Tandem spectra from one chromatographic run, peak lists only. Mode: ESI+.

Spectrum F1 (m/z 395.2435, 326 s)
 Peak m/z abundance
  79.0531         9
 131.0509         7
 151.0798         6
 155.0913         8
 175.0735         6
 199.1116         6
 239.0932        15
 277.1496         8
 284.2084         6
 295.1590         8
 314.1718         8
 324.1550         7
 325.2305         7
 329.2718         8
 375.2405         8
 379.2923        13
 393.2187        11
 395.2403       100

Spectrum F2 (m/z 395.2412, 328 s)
 Peak m/z abundance
  99.0817         9
 105.1021         7
 113.0599         9
 151.0727         7
 161.0967         7
 222.0914        11
 239.1008         9
 295.1565         7
 313.1694         8
 317.1782         8
 332.2514         8
 347.1673         8
 377.2762         7
 377.3059        10
 379.3026        14
 393.1963        10
 393.2198        11
 395.2406       100

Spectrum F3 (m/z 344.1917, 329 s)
 Peak m/z abundance
 119.0273        21
 127.1481        19
 139.0230        20
 149.1345        23
 153.0980        24
 155.1410        26
 223.1667        18
 239.1497        32
 240.1322        22
 240.1559        26
 298.7139        17
 311.1750        21
 311.6798        26
 313.2835        18
 321.8210        20
 322.1645        20
 342.1601        19
 344.1914       100

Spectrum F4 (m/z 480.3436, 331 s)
 Peak m/z abundance
 175.1142         7
 177.1636         6
 269.1906         8
 293.1412         7
 383.2898         7
 384.3043         7
 423.3253         6
 435.3307         6
 441.3235         7
 442.3501        10
 446.3098         9
 459.3473        22
 460.3521        11
 461.3479         7
 462.3134         6
 477.3526         6
 478.2986        14
 480.3443       100

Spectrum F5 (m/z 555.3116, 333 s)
 Peak m/z abundance
 122.0271         6
 130.0486         4
 133.0987         4
 144.1012         4
 189.1657         7
 317.2097         4
 454.3031         8
 455.3184         4
 511.3037         4
 512.2073         4
 512.3022         5
 513.3133         5
 529.2154         5
 552.2766         3
 552.3670         4
 553.2985         4
 553.3850         4
 555.3127       100

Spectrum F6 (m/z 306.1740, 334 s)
 Peak m/z abundance
  81.0779        58
 135.1176        48
 161.1321        58
 162.0630        61
 164.0780        65
 165.0259        48
 169.0966        52
 213.1662        97
 224.1352        74
 232.1234        72
 241.1259        54
 249.1277        70
 257.1441        51
 271.1647        46
 282.1537        48
 303.1680       100
 303.6721        75
 304.6714        70

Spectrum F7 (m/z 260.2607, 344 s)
 Peak m/z abundance
  81.0690         8
 130.9990         2
 142.1071         5
 149.0060         4
 167.1021         2
 169.1067         3
 202.1387         2
 212.2415        13
 215.1685         4
 224.2440         8
 227.1376         7
 227.1790         5
 237.0237         4
 240.0676         5
 242.2532        15
 243.2542         7
 260.2621       100

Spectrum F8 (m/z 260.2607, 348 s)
 Peak m/z abundance
  81.0719         8
 111.1224        13
 160.1223         9
 183.1216        10
 199.1567         5
 224.2134         7
 226.2211        10
 233.0878         8
 242.1850         5
 242.2530        58
 243.2590         9
 258.1632         7
 260.2622       100

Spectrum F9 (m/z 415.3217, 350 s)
 Peak m/z abundance
  95.0870         8
 119.0855         9
 121.1007        14
 135.1187        26
 145.1031        11
 149.1343        10
 159.1196        12
 161.1338         9
 189.1672         8
 199.1506        14
 213.1692        17
 357.2801        38
 358.2876        22
 395.2992        27
 397.3137       100
 398.3179        19
 413.3066        25
 415.3166        66

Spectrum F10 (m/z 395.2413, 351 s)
 Peak m/z abundance
 133.1050        16
 149.0881        14
 188.1133        10
 209.1918        10
 229.0396        10
 248.7525        10
 264.1661        11
 269.2335        11
 324.2602        12
 336.1864        10
 352.0790        11
 352.1740        13
 377.2816        18
 381.2399        10
 388.2597        12
 393.2254        10
 393.3077        17
 395.2416       100

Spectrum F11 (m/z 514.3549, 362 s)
 Peak m/z abundance
 181.0519         4
 197.1361         5
 205.1636         5
 277.2242         4
 382.2267         4
 411.2176         5
 440.3194         4
 449.2552         5
 451.1931         5
 457.3228         5
 473.3118         7
 473.3383         6
 475.6910         5
 481.2828         4
 511.3062        10
 511.4390         6
 512.3391        67
 514.3550       100

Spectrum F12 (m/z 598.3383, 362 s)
 Peak m/z abundance
 146.0608         6
 162.0561        59
 180.1036        20
 181.1118         4
 190.0506        28
 208.0619       100
 209.0676        11
 303.1754        10
 355.2652         8
 547.3074         5
 565.3040         5
 575.2881        15
 577.3259         4
 580.3378         4
 595.3426         4
 595.3907         5
 596.3297         7
 598.3325        17

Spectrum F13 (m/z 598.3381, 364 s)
 Peak m/z abundance
 162.0556        56
 163.0630         9
 180.1047        10
 190.0519        20
 208.0611       100
 209.0685         9
 210.0664         6
 355.2599         7
 373.2763         6
 547.3030        13
 560.3613         6
 565.3128        16
 575.2888        12
 595.3412         6
 595.4090         6
 596.3417         8
 596.3796         7
 598.3359        10

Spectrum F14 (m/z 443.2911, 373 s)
 Peak m/z abundance
  85.0268         4
 121.1035         5
 149.1359         5
 151.1143         4
 163.1464         7
 187.1490         5
 189.1624         4
 203.1810         8
 215.1797         5
 217.1962         4
 233.1913         7
 235.1086         5
 371.2042         4
 416.2315         8
 423.3642        13
 424.3629         7
 441.3772        12
 443.2898       100

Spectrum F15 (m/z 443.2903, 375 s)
 Peak m/z abundance
  95.0849         3
 119.0889         3
 133.1045         4
 147.1203         5
 161.1353         3
 187.1514         3
 201.1672         3
 203.1791        18
 217.1358         3
 221.1893         4
 233.1886         5
 235.1101         3
 416.2354         4
 423.3693         9
 441.2886         4
 441.3317         5
 441.3744         8
 443.2909       100

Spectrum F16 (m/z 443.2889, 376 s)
 Peak m/z abundance
 132.1059         7
 135.1183         6
 147.1167         7
 161.1328        14
 175.1535         7
 187.1495        12
 191.1804         7
 193.1603         7
 203.1801        12
 207.1760         8
 217.1364         7
 233.1917         9
 423.3649        13
 424.3600         6
 427.3250         7
 441.3337        12
 441.3714        12
 443.2884       100

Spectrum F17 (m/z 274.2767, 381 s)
 Peak m/z abundance
  95.0854         8
 140.0574         9
 149.0987         7
 183.1693         9
 187.0266         7
 193.1239        13
 203.1832         7
 209.2281         8
 224.1316         8
 228.1491         9
 232.0548         7
 238.2545        10
 244.1601        10
 254.1442        13
 255.1470         7
 256.2635        41
 271.1259        12
 274.2790       100

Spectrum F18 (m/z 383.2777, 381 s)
 Peak m/z abundance
  84.0823         6
 107.0886         5
 109.0991         8
 129.1368         5
 132.1037         4
 139.1098         4
 185.1331         7
 241.1312         4
 246.0953         5
 268.1465         5
 289.1735         7
 320.1341         5
 349.1829         4
 367.0864         6
 367.1281         5
 381.2624       100
 381.3156         5
 383.2776        99

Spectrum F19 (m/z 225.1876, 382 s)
 Peak m/z abundance
 140.0011         7
 149.1386         9
 164.1110        12
 165.0686         6
 176.0225         6
 200.9694         9
 213.1687         9
 225.1889       100

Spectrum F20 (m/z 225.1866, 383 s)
 Peak m/z abundance
 119.0522        70
 123.0834        78
 130.0730        63
 170.0987       100
 179.0603        33
 184.0264        65
 194.1097       100
 196.0268        57
 198.1177        70
 207.1384        65

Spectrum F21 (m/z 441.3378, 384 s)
 Peak m/z abundance
  81.0692        34
  95.0864        51
 118.0949        24
 121.1018        41
 133.1023        23
 149.0982        28
 149.1323        46
 175.1458        40
 191.1831        32
 203.1503        36
 271.2285        25
 421.3053        28
 423.3283        38
 424.3203        42
 425.3250        29
 426.3353        23
 439.3489        59
 441.3335       100

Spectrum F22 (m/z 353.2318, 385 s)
 Peak m/z abundance
  93.0671         6
 125.0985         7
 135.1189         7
 145.1028         5
 149.1312        11
 201.1645         6
 207.1079         6
 263.1388         8
 301.1823         6
 303.1426         5
 321.1608         6
 327.9859         6
 337.2827         5
 342.2540         5
 351.2009         8
 351.2414         8
 351.3108         7
 353.2318       100

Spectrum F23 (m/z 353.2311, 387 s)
 Peak m/z abundance
  81.0723        11
  91.0558         9
 123.1152        15
 124.9162        11
 177.1222        10
 187.1530        10
 251.1345        12
 255.1432        11
 270.1347        18
 279.0896        13
 279.1437        12
 296.2616         9
 308.1342        12
 337.1972        11
 342.1920        11
 351.2541        32
 351.3050        23
 353.2321       100

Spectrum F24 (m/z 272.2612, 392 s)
 Peak m/z abundance
  97.0116        19
 105.0214        26
 116.0633        17
 118.9182        21
 128.1319        17
 161.0853        23
 167.0806        21
 177.0847        17
 190.9651        21
 195.0201        18
 213.1121        23
 221.0993        23
 242.1196        18
 242.2487       100
 252.0009        19
 253.0778        18
 254.2523        61
 256.1745        31

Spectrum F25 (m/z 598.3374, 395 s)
 Peak m/z abundance
 134.0586         4
 145.1004         3
 146.0621         5
 159.1183         4
 162.0567        64
 163.0615        10
 190.0524        18
 191.0546         4
 199.1529         4
 208.0618       100
 209.0637        14
 227.1430         4
 355.2635        43
 356.2650        10
 580.3239        10
 581.3309         4
 584.3215         4
 596.3647         4

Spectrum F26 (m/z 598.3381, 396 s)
 Peak m/z abundance
 144.0473         3
 146.0654         7
 162.0561        69
 163.0585        10
 190.0509        21
 208.0624       100
 209.0684         9
 299.2579         5
 300.2566         4
 304.0823         3
 355.2651        50
 356.2685        15
 547.3251         4
 562.3206         6
 566.3112         3
 580.3248         9
 583.3315         4
 595.3567         4

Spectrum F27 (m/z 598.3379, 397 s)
 Peak m/z abundance
 128.0486         5
 146.0609         6
 162.0566        35
 190.0515        12
 191.0540         5
 192.0645         6
 208.0623       100
 209.0649        14
 213.1666         4
 245.1520         5
 299.2585        20
 311.2173         4
 355.2635        40
 356.2691        13
 562.3191         6
 580.3347         9
 595.2797         4
 596.3847         8

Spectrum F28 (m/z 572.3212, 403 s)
 Peak m/z abundance
  85.1009         2
 136.0736         2
 158.0801         4
 220.0364        10
 238.0534         4
 243.2282         3
 245.2314         2
 274.0726        13
 276.0777         2
 285.2458         2
 299.2607       100
 300.2628        13
 518.2886        11
 536.3025         4
 554.3267         3
 569.3851         3
 570.3143         4
 572.3245        35

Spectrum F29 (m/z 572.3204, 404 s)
 Peak m/z abundance
  85.1022         3
 122.0624         4
 137.1326         4
 145.0490         3
 184.0741         3
 220.0361         8
 238.0525         4
 243.2328         3
 274.0684         9
 299.2616       100
 300.2628        14
 301.2661         4
 496.3038         4
 518.2867        10
 519.2961         8
 536.3084         4
 554.3079         3
 572.3215        47

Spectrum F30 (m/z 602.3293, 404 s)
 Peak m/z abundance
 122.0633         9
 140.0712         8
 152.0708         9
 188.0943        39
 206.1036        13
 220.0390         9
 283.2094         7
 288.2890         7
 299.2594       100
 300.2643        23
 518.2930        36
 519.2923        15
 548.3050         7
 566.3000        37
 567.3115        10
 584.3203        23
 585.3149        13
 602.3308       100

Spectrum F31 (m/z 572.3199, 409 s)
 Peak m/z abundance
 122.0608        13
 140.0729         9
 141.0705         4
 158.0811        29
 176.0943        25
 220.0396        17
 274.0632         6
 276.0641        13
 299.2610        82
 300.2646        19
 500.2808         6
 518.2885        20
 519.2990        11
 536.3017         4
 554.3137         6
 569.2808         7
 570.3943         6
 572.3206       100

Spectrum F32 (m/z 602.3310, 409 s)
 Peak m/z abundance
 122.0618         9
 140.0702        11
 152.0738         7
 188.0950        30
 189.0998         8
 206.1060        12
 220.0371         9
 299.2609        78
 300.2620        16
 500.2794         7
 518.2859        29
 519.2972        15
 566.3173        14
 567.3363         9
 584.3272        14
 586.3348         7
 599.3966         7
 602.3305       100

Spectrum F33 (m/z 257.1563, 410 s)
 Peak m/z abundance
 131.0027        17
 136.9347        24
 137.0404        23
 147.0550        39
 177.0823        42
 179.0619        24
 197.1041        59
 217.0846        17
 225.1322        61
 226.1342        25
 226.9082        18
 233.1331        25
 234.1388       100
 237.1401        32
 239.1070        20
 243.1487        49
 246.1219        25
 246.1504        58

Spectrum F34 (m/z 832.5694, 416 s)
 Peak m/z abundance
 299.2589        54
 300.2648         9
 379.2311         6
 393.2662         2
 401.3206         2
 422.2646         8
 427.3546         2
 437.1996         3
 440.2781       100
 441.2837        29
 442.2809         5
 462.2457         3

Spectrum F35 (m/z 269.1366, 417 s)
 Peak m/z abundance
  81.0709        51
 156.0122        46
 188.9237        47
 189.1294        58
 190.9699        47
 213.9537        49
 231.9704        89
 234.0791        60
 235.0114        51
 236.0730        46
 237.2186        58
 238.1562        60
 256.1560        47
 265.0866        61
 265.1157        49
 265.1422        56
 266.9415       100
 269.1350        46

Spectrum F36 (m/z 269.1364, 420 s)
 Peak m/z abundance
 109.1014        59
 115.9542        32
 121.1019        68
 139.0723        61
 151.0589        34
 208.9308        51
 213.9601       100
 217.0254        68
 223.1469        68
 224.2307        51
 225.1775        56
 226.9402        37
 236.1063        63
 244.9554        56
 251.1500        80
 251.1967        41
 256.9754        63

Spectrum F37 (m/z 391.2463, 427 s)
 Peak m/z abundance
 107.0860         4
 122.1070         4
 132.0753         4
 137.0945         4
 138.0499         4
 149.1407        10
 163.1515         4
 189.1635         4
 211.0779         4
 245.1212         4
 249.1833         5
 342.2643         4
 345.2809         6
 352.2531         4
 368.7415         5
 380.2643         4
 389.2537         6
 391.2476       100

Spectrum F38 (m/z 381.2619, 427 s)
 Peak m/z abundance
  80.0486         5
  87.0987         4
 119.0867         6
 137.0442         4
 168.0452         4
 177.0914         6
 186.1446         5
 201.1348         4
 202.1213         5
 247.0832         4
 299.1655         5
 357.2010         5
 363.3101         6
 366.2762         4
 379.2479        21
 379.2903         9
 379.3430         8
 381.2636       100

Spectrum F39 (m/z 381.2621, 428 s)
 Peak m/z abundance
  81.0692         9
  95.0879         8
 104.1098         6
 125.0371         5
 137.0472         8
 171.1230         5
 201.1229         5
 234.0486         6
 302.1600         5
 330.7580         6
 333.1982         8
 360.0650         6
 361.1841         5
 363.2672         7
 364.2928         6
 366.3069         8
 379.2466        17
 381.2625       100

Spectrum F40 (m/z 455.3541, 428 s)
 Peak m/z abundance
 121.1026        51
 135.1221        24
 147.1169        26
 149.1347        29
 155.0153        36
 159.1157        24
 161.0989        24
 175.1494        28
 187.1495        26
 201.1669        28
 203.1845        26
 205.1622        30
 261.1852        36
 299.2619        31
 437.3441        53
 453.2001        25
 453.2958        25
 455.3480       100

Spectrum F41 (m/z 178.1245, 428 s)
 Peak m/z abundance
  91.0552         8
  95.0881        13
 119.0493        23
 131.0036         9
 133.1050         9
 178.1260       100

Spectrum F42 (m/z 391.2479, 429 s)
 Peak m/z abundance
  83.0883        11
  97.1009         6
 114.0677         5
 116.0662         6
 134.0263         5
 169.1037         5
 193.0793         7
 197.1557         6
 201.1504        11
 217.1245         5
 239.1611         5
 254.2018         5
 344.1511         5
 382.2133         6
 389.2359        13
 389.3010        13
 389.3621         8
 391.2440       100

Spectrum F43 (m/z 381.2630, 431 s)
 Peak m/z abundance
 163.1028         7
 166.1266         6
 177.1651        10
 188.1126         6
 189.1645         5
 233.1207         7
 239.0600         5
 274.2707         8
 301.0165         7
 331.1558         6
 347.2502         5
 354.6850         5
 357.2016         9
 363.2996         7
 363.3204         6
 379.2439        19
 379.2798        21
 381.2614       100

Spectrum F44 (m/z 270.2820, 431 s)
 Peak m/z abundance
  95.0868         9
 123.0609        10
 131.0006         9
 195.0206         7
 197.0956        10
 211.9702         9
 214.1272         8
 217.0907         8
 219.0341        10
 225.2200         8
 226.2339         7
 230.0621         9
 236.1631         7
 237.1394        10
 252.2547        11
 254.2807        17
 268.2011        14
 270.2798       100

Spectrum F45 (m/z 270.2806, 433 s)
 Peak m/z abundance
 113.0938         7
 125.0119         7
 135.1139         6
 154.0928         8
 167.0212         7
 172.9526         6
 195.1401         5
 209.1322         7
 213.1850         6
 231.1375         6
 239.1257         8
 246.2103         6
 250.1559         8
 251.2924         7
 252.2894         8
 254.2870        20
 261.2928         6
 270.2788       100

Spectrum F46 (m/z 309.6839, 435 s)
 Peak m/z abundance
  95.0849        26
 119.0848        18
 135.1201        14
 147.1207        15
 164.0777        13
 209.1392        13
 248.1478        22
 257.1555        13
 259.0975        12
 267.1602        21
 287.1685        20
 296.1769        21
 296.6778        25
 298.1802       100
 298.6819        63
 300.6930        29
 307.1829        27
 307.7049        16

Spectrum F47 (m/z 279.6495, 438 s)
 Peak m/z abundance
 104.1079        54
 109.1032        48
 121.1006        66
 162.9765        52
 171.1298        46
 184.0710        73
 190.9653        48
 210.9691        48
 219.2163        57
 220.0289        70
 223.1696        68
 243.2000        57
 245.1945        48
 246.9951       100
 247.1666        48
 249.1560        48
 250.1187        57
 276.1429        57

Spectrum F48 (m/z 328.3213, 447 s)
 Peak m/z abundance
  95.0814        12
 121.1052        12
 139.0786        12
 149.1260        12
 153.1308        13
 170.0648        12
 174.1382        12
 257.2425        13
 265.1511        12
 275.1988        13
 284.1011        12
 298.1825        13
 306.1245        12
 310.3180        37
 310.3472        15
 311.3196        48
 313.2180        11
 328.3188       100

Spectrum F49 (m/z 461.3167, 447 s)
 Peak m/z abundance
 133.1000        11
 137.0471        81
 177.1700        11
 189.1285        11
 203.1465        13
 257.1950        11
 290.2849        22
 299.2578        11
 325.2808        16
 340.1227        11
 396.1805        12
 411.3604        13
 441.3346        16
 442.3550        11
 444.3093        11
 444.3520        15
 459.3079        66
 461.3177       100

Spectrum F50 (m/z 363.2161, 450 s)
 Peak m/z abundance
 106.0478         3
 129.1062         3
 137.0470         9
 151.0787         4
 197.0845         3
 273.1547         5
 281.2147         3
 316.1598         4
 322.2318         6
 327.2955         3
 329.1124         3
 332.2605         3
 343.3128         4
 344.3019         4
 347.1471         5
 360.3690         4
 361.2290         8
 363.2162       100

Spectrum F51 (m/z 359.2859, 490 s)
 Peak m/z abundance
  95.0788        15
 121.1012        39
 135.0805        12
 135.1193        21
 137.0971        17
 147.1196        15
 183.1454        19
 195.1401        19
 213.1611        13
 217.2011        12
 249.1848       100
 250.1906        14
 295.2270        58
 312.1771        14
 341.2765        31
 342.2690        12
 357.2466        27
 357.7595        13

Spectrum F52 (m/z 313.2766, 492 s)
 Peak m/z abundance
  85.1007        19
  95.0855        15
 117.0204        12
 123.1154        11
 135.1215        12
 167.0293        16
 227.1197        10
 249.0132        20
 254.1321        12
 266.1506        20
 266.3128        12
 272.1087        11
 275.1494        39
 283.1972        10
 284.1546        40
 291.9822        20
 299.1966        12
 313.2746       100

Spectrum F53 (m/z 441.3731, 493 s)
 Peak m/z abundance
 133.1037        21
 139.1124        10
 147.1175        23
 161.1361        17
 163.1495        11
 175.1530        13
 177.1674        11
 189.1666        24
 193.1636        11
 201.1656        11
 203.1816        13
 217.1919        17
 219.1726        12
 247.2088        18
 423.3273        17
 423.3672        21
 439.3730        13
 441.3686       100

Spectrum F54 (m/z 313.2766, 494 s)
 Peak m/z abundance
  95.0823        15
 121.0913        15
 126.0259        16
 134.0126        17
 149.0137        18
 152.0076        17
 163.1467        20
 206.0006        18
 246.9145        21
 257.0465        18
 263.1283        16
 267.1320        19
 275.1551        31
 279.2292        38
 284.1629        18
 286.1050        18
 304.6707        17
 313.2773       100

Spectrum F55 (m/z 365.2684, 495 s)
 Peak m/z abundance
 123.0451         8
 149.0602         4
 151.0739         3
 163.0766         8
 221.1658         3
 225.0992         3
 233.0862         3
 307.0009         3
 307.2657         3
 340.1541         3
 344.1914         3
 345.2804         8
 362.3379         3
 363.1746         3
 363.2522        17
 363.2954         7
 363.3395         6
 365.2682       100

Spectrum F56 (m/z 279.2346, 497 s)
 Peak m/z abundance
  95.0863        21
 109.1019        10
 119.0859        11
 121.1029         9
 138.1355        11
 149.0251        18
 153.0824        11
 167.1093        10
 186.0084         8
 190.1133        12
 199.1342        12
 205.0948        10
 209.1503         9
 219.2072         8
 239.2369        10
 242.1640         9
 257.1443         9
 279.2363       100

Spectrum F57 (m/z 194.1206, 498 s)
 Peak m/z abundance
 135.0445        25
 139.0902         6
 150.9788         5
 166.0152         6
 167.0094         8
 175.0718         7
 180.0965        10
 194.1175       100

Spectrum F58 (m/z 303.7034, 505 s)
 Peak m/z abundance
  97.9916         7
 109.1031         6
 119.0878        11
 133.1004         6
 161.1327         7
 175.1496         6
 184.0689         6
 189.1657         5
 215.1843         7
 260.1744         7
 272.1834        14
 281.1902        16
 281.6878         7
 289.6930        15
 292.1958       100
 292.6955        53
 293.1975        14
 301.2005        13

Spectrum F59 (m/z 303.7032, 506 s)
 Peak m/z abundance
  97.9910        18
 143.0282        10
 184.0754         8
 189.1650        21
 227.1679         8
 233.1614        13
 260.1753        28
 272.1805        23
 281.1847        17
 283.8566        10
 289.7007         8
 290.1988        11
 292.1959       100
 292.6954        60
 293.2008        22
 300.1865        12
 301.2005        15
 301.7011        18

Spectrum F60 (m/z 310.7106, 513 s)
 Peak m/z abundance
 133.0998         8
 135.1104         9
 139.0182         7
 159.1206         8
 185.1125         8
 203.1511         9
 240.1660        36
 249.1723        19
 256.1458         6
 290.7011         6
 292.2654       100
 293.2644        11
 296.6988         8
 299.2030        85
 299.7068        27
 308.2134        22
 308.7045        22
 309.1204         8

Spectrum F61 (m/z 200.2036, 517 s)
 Peak m/z abundance
  95.0867        11
  97.0993         6
 143.0912         8
 158.0147         8
 173.1226         5
 178.1079         6
 200.2045       100

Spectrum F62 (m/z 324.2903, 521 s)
 Peak m/z abundance
 107.0837        23
 119.0887        16
 130.0706        17
 152.0646        17
 171.0894        17
 172.9521        15
 183.1116        15
 186.2207        37
 201.1658        16
 263.1144        19
 273.0024        17
 277.2187        24
 283.2652        21
 284.2697        15
 291.0183        17
 291.2789        35
 322.3363        16
 324.2864       100

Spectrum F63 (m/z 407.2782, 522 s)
 Peak m/z abundance
  83.0854         5
  98.1079         5
 111.0488         4
 132.1093         4
 177.1136         5
 183.0472         6
 188.0978         7
 191.2037         5
 203.1229         5
 349.0020         5
 379.2188         7
 389.2644         7
 390.2393         5
 404.3558         6
 405.2545         6
 405.3376         6
 405.3731         8
 407.2822       100

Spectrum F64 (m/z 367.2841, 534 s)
 Peak m/z abundance
 109.1099         4
 123.0429         5
 124.0473         7
 195.1198         3
 239.1787         3
 256.1322         4
 258.1881         4
 284.7374         4
 319.2269         3
 329.2529         4
 345.1526         5
 347.2975        19
 348.3239         4
 348.3659         4
 365.2678        49
 365.3072        26
 365.3498        11
 367.2846       100

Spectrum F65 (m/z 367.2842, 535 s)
 Peak m/z abundance
  93.0688        24
 123.0441        39
 137.0645        10
 158.9968         9
 159.0303         9
 236.1808         9
 265.0121         9
 305.7212        14
 330.2704        13
 335.2178        11
 347.2940        15
 348.3116        27
 354.2076         9
 365.1294        13
 365.1882        12
 365.2720        74
 365.3083        31
 367.2853       100

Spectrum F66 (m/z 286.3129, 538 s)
 Peak m/z abundance
  81.0677        11
  85.1008        13
 135.1119         9
 149.0175        10
 167.0233        10
 173.0705        10
 183.1171        16
 196.9585         9
 197.9790         8
 210.1339         8
 213.0011         9
 241.1321        11
 245.1441        15
 257.0124         9
 269.0948        13
 270.2277        12
 274.1670        11
 286.3108       100

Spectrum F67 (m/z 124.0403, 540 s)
 Peak m/z abundance
  80.0481         2
 124.0407       100

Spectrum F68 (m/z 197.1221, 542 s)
 Peak m/z abundance
  81.0675        11
  83.0859        11
  91.0510        11
  95.0855        20
  98.9747         8
  99.0789        10
 105.0715        10
 111.0748         9
 112.9903         8
 116.9846        10
 119.0015        10
 131.0034        75
 142.9789         9
 149.0137        78
 167.0272       100
 171.0940        12
 174.1138        14
 192.1243        14

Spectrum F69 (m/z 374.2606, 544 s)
 Peak m/z abundance
  81.0657         9
  95.0824         8
 122.1094         6
 123.1151         9
 125.1451         6
 131.0002        10
 136.0797        13
 149.0114        10
 245.2320        12
 263.2358        18
 319.1862         8
 324.2849         6
 337.2059        22
 337.2744         9
 338.2064         8
 356.2839         6
 372.2910        13
 374.2561       100

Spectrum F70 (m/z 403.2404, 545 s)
 Peak m/z abundance
 173.0856         7
 174.0959        11
 188.1095        25
 189.1128         8
 198.0976         6
 202.1252        10
 213.1183         8
 216.1425         7
 228.1402        23
 277.2196        13
 323.2584        13
 347.1814         6
 359.1761         9
 369.3007        18
 370.3071         7
 373.1927        23
 388.2158        11
 403.2404       100

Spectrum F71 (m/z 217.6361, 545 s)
 Peak m/z abundance
  81.0673        12
  95.0854        13
  96.0878        11
 112.9918        32
 128.9839        14
 131.0026        62
 135.1091        13
 137.1354        17
 149.0158        92
 151.0329        12
 167.0237        61
 183.1157        24
 188.1325        11
 192.1205        12
 197.0246        12
 197.1216       100
 198.1287        13
 206.1242        60

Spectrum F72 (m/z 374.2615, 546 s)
 Peak m/z abundance
  95.0853        10
 112.0310         7
 123.1195         9
 131.0048        20
 136.0827         7
 137.1313         8
 149.0141        29
 167.0254         7
 206.1295        13
 263.2401        16
 264.2440         7
 319.1982        11
 337.2081        35
 350.9098         8
 354.2838         7
 355.2821         7
 372.2916        13
 374.2596       100

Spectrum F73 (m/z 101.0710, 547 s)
 Peak m/z abundance
  79.0151         5
  97.0272        16
  98.0088        14
 101.0730       100

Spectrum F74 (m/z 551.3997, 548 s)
 Peak m/z abundance
 131.0025         4
 149.0158         9
 197.1230        15
 206.1269        16
 234.1588         4
 243.1483        13
 337.2063        29
 337.2705         4
 338.2158         4
 355.2186         6
 374.2607       100
 374.7609        61
 375.2608         7
 418.2903         4
 531.4874         4
 548.3829         5
 549.3370         6
 551.3965        17

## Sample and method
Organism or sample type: Mus musculus
Instrument: maXis
Study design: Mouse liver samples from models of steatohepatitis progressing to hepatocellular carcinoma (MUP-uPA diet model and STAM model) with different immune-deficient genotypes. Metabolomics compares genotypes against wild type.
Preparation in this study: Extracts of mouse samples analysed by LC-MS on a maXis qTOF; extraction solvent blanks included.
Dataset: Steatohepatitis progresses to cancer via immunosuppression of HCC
